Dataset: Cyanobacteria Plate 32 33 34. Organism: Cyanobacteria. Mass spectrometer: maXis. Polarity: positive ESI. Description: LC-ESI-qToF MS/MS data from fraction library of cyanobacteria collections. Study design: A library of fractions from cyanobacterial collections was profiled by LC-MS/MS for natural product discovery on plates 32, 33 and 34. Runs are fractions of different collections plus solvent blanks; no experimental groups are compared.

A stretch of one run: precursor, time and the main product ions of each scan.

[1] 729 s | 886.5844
m/z: 886.5838,828.5757,827.5642,610.2792,609.2816,608.2865,607.2855,591.2620,560.2315,559.2410,550.2723,549.2724,548.2664,531.2365
Int.: 1.00,0.06,0.26,0.06,0.32,0.43,0.09,0.15,0.05,0.06,0.19,0.51,0.45,0.07

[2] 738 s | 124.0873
m/z: 124.0875,122.0579
Int.: 1.00,0.05

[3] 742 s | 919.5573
m/z: 919.5558,651.2820,622.2802,604.2710,591.2571,578.2888,564.2676,563.2650,535.2669,519.2722,518.2305,506.2656,491.2433,477.2648
Int.: 1.00,0.11,0.13,0.13,0.10,0.25,0.13,0.31,0.10,0.12,0.15,0.14,0.18,0.21

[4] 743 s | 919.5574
m/z: 919.5557,651.2781,622.2788,604.2671,578.2859,564.2664,563.2642,536.2391,535.2640,519.2715,518.2297,506.2654,491.2427,477.2636
Int.: 1.00,0.08,0.10,0.11,0.18,0.10,0.16,0.07,0.10,0.08,0.10,0.13,0.11,0.12
